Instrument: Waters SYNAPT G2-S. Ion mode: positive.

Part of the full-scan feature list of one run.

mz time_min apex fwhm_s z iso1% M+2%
439.230 28.67 4.5e2 5 - - -
423.198 28.67 4.1e2 2 - - -
293.211 28.67 3.7e2 2 - - -
327.176 28.67 3.1e2 6 - - -
379.207 28.67 9.1e2 1 - - -
355.209 28.67 5.3e2 7 - - -
225.148 28.67 5.1e2 6 - - -
501.635 28.67 4.1e2 2 - - -
197.117 28.67 3.3e2 8 - - -
373.218 28.67 9.5e2 4 - - -
473.181 28.67 9.1e2 5 - - -
311.205 28.67 6.7e2 6 - - -
309.213 28.67 6.5e2 10 - - -
277.178 28.67 6.0e2 5 - - -
171.149 28.67 5.2e2 26 - - -
327.180 28.67 4.3e2 5 - - -
506.314 28.67 3.1e2 3 - - -
101.060 28.68 6.2e2 4 - - -
227.183 28.68 5.6e2 10 - - -
390.284 28.68 5.2e2 3 - - -
221.117 28.68 4.2e2 19 - - -
299.161 28.68 3.8e2 8 - - -
351.214 28.68 8.1e2 6 - - -
341.194 28.68 6.6e2 9 - - -
370.293 28.68 6.4e2 2 - - -
253.142 28.68 5.3e2 14 - - -
295.189 28.68 5.0e2 2 - - -
387.201 28.68 4.6e2 2 - - -
177.090 28.68 4.5e2 24 - - -
469.229 28.68 4.3e2 3 - - -
351.179 28.68 4.0e2 7 - - -
311.178 28.68 3.9e2 3 - - -
305.171 28.68 3.7e2 7 - - -
291.157 28.68 3.6e2 26 - - -
151.075 28.68 3.5e2 7 - - -
328.210 28.68 3.4e2 3 - - -
439.221 28.68 3.4e2 2 - - -
237.185 28.68 3.3e2 2 - - -
224.163 28.68 3.2e2 2 - - -
341.093 28.69 7.3e2 3 - - -
308.203 28.69 7.1e2 4 - - -
411.198 28.69 4.5e2 3 - - -
236.129 28.69 4.2e2 2 - - -
453.214 28.69 4.2e2 1 - - -
337.162 28.69 4.1e2 4 - - -
233.078 28.69 3.7e2 3 - - -
495.160 28.70 7.2e2 4 - - -
351.237 28.70 4.9e2 4 - - -
264.195 28.70 4.7e2 7 - - -
521.171 28.70 4.6e2 3 - - -
465.244 28.70 4.5e2 2 - - -
239.127 28.70 3.7e2 5 - - -
213.147 28.70 3.5e2 12 - - -
277.041 28.70 3.3e2 7 - - -
355.078 28.70 7.6e2 5 - - -
128.115 28.70 6.7e2 4 - - -
367.209 28.70 6.1e2 7 - - -
286.237 28.70 5.5e2 6 - - -
348.158 28.70 5.1e2 4 - - -
170.997 28.70 3.3e2 8 - - -
455.229 28.70 3.3e2 4 - - -
371.053 28.70 3.2e2 3 - - -
309.167 28.70 8.7e2 23 - - -
451.196 28.70 8.6e2 11 - - -
613.381 28.70 7.8e2 3 1 50 -
198.076 28.70 6.1e2 4 - - -
139.075 28.70 6.0e2 9 - - -
229.143 28.70 5.8e2 6 - - -
353.191 28.70 5.6e2 3 - - -
99.008 28.70 5.5e2 6 - - -
202.963 28.70 5.3e2 6 - - -
275.163 28.70 5.2e2 5 - - -
311.114 28.70 5.2e2 4 - - -
207.187 28.70 4.9e2 2 - - -
284.960 28.70 4.5e2 23 - - -
437.209 28.71 6.1e2 4 - - -
349.060 28.71 5.5e2 3 - - -
267.194 28.71 3.6e2 4 - - -
520.166 28.72 8.5e2 3 - - -
333.096 28.72 7.9e2 5 - - -
355.081 28.72 6.6e2 2 - - -
323.079 28.72 5.4e2 17 - - -
375.104 28.72 5.2e2 4 - - -
282.106 28.72 4.7e2 4 - - -
183.102 28.72 4.0e2 8 - - -
325.198 28.72 4.0e2 9 - - -
224.212 28.72 3.3e2 2 - - -
328.142 28.72 9.3e2 5 - - -
217.124 28.72 5.0e2 2 - - -
180.066 28.72 4.5e2 4 - - -
201.163 28.72 4.3e2 2 - - -
437.222 28.72 4.2e2 3 - - -
441.203 28.72 4.2e2 2 - - -
240.196 28.72 3.7e2 2 - - -
397.222 28.72 3.7e2 1 - - -
181.158 28.72 3.4e2 3 - - -
267.157 28.73 7.3e2 9 - - -
393.224 28.73 5.9e2 44 - - -
209.174 28.73 5.7e2 2 - - -
321.168 28.73 5.0e2 5 - - -
248.163 28.73 4.9e2 14 - - -
207.185 28.73 4.8e2 6 - - -
218.155 28.73 4.4e2 4 - - -
311.147 28.73 3.8e2 4 - - -
173.096 28.73 3.7e2 11 - - -
357.213 28.73 3.5e2 6 - - -
293.212 28.73 3.2e2 2 - - -
314.268 28.73 8.0e2 16 - - -
407.203 28.73 4.9e2 5 - - -
239.163 28.73 4.4e2 7 - - -
335.180 28.73 4.4e2 7 - - -
212.164 28.73 4.0e2 15 - - -
370.293 28.73 3.6e2 3 - - -
484.217 28.73 3.6e2 6 - - -
285.182 28.73 3.4e2 3 - - -
155.071 28.73 3.4e2 17 - - -
185.131 28.73 3.2e2 2 - - -
449.183 28.74 5.9e2 10 - - -
167.107 28.74 4.5e2 19 - - -
311.202 28.74 4.4e2 3 - - -
230.248 28.74 3.6e2 6 - - -
621.322 28.74 9.3e2 3 - - -
165.127 28.74 4.8e2 91 - - -
143.106 28.74 4.2e2 3 - - -
210.157 28.74 4.1e2 8 - - -
251.126 28.74 3.4e2 4 - - -
77.038 28.74 3.3e2 4 - - -
649.295 28.76 5.0e2 9 - - -
249.110 28.76 3.1e2 14 - - -
237.147 28.77 8.8e2 30 - - -
265.178 28.77 7.2e2 19 - - -
343.207 28.77 6.2e2 5 - - -
381.224 28.77 4.6e2 31 - - -
440.192 28.77 4.5e2 9 - - -
283.173 28.77 4.0e2 3 - - -
217.105 28.77 6.6e2 17 - - -
187.181 28.77 6.4e2 3 - - -
649.303 28.77 5.8e2 20 - - -
311.183 28.77 5.6e2 19 - - -
207.100 28.77 5.5e2 20 - - -
350.253 28.77 4.9e2 5 - - -
328.144 28.77 4.9e2 6 - - -
99.044 28.77 4.8e2 3 - - -
705.177 28.77 4.0e2 2 - - -
497.177 28.77 3.8e2 3 - - -
327.198 28.77 3.1e2 7 - - -
221.153 28.77 8.8e2 23 - - -
261.197 28.77 7.1e2 2 - - -
222.196 28.77 5.2e2 4 - - -
270.963 28.77 5.0e2 13 - - -
125.060 28.77 4.6e2 14 - - -
495.162 28.77 4.4e2 10 - - -
282.202 28.77 3.5e2 8 - - -
391.209 28.77 3.4e2 8 - - -
325.162 28.77 3.3e2 16 - - -
134.118 28.78 4.6e2 27 - - -
369.188 28.78 3.8e2 6 - - -
233.116 28.78 3.7e2 4 - - -
327.177 28.78 3.7e2 14 - - -
312.216 28.79 7.3e2 4 - - -
355.210 28.79 5.6e2 13 - - -
268.965 28.79 5.5e2 9 - - -
184.170 28.79 5.4e2 17 - - -
165.091 28.79 5.3e2 33 - - -
295.186 28.79 4.9e2 7 - - -
401.214 28.79 4.5e2 5 - - -
470.237 28.79 4.4e2 15 - - -
173.080 28.79 4.4e2 7 - - -
119.049 28.79 4.3e2 9 - - -
339.175 28.79 3.6e2 4 - - -
211.133 28.79 3.5e2 10 - - -
629.316 28.79 8.2e2 8 - - -
284.330 28.79 8.2e2 10 - - -
425.212 28.79 7.9e2 11 - - -
337.197 28.79 7.6e2 9 - - -
309.193 28.79 6.9e2 3 - - -
385.219 28.79 5.9e2 15 - - -
467.259 28.79 5.1e2 19 - - -
297.169 28.79 5.0e2 3 - - -
465.246 28.79 4.7e2 11 - - -
129.127 28.79 4.7e2 6 - - -
265.143 28.79 4.7e2 8 - - -
443.201 28.79 4.1e2 4 - - -
110.009 28.79 3.9e2 18 - - -
483.252 28.79 3.6e2 8 - - -
457.182 28.79 3.6e2 2 - - -
342.122 28.79 3.4e2 6 - - -
281.136 28.79 3.3e2 11 - - -
337.163 28.79 3.2e2 9 - - -
133.065 28.81 5.0e2 15 - - -
409.219 28.81 4.6e2 44 - - -
311.041 28.81 3.8e2 7 - - -
150.026 28.81 3.3e2 4 - - -
235.097 28.82 5.6e2 9 - - -
441.246 28.82 5.0e2 7 - - -
325.203 28.82 4.0e2 7 - - -
263.199 28.82 3.8e2 3 - - -
458.261 28.82 3.1e2 8 - - -
536.214 28.83 9.7e2 11 1 29 -
423.165 28.83 6.4e2 3 - - -
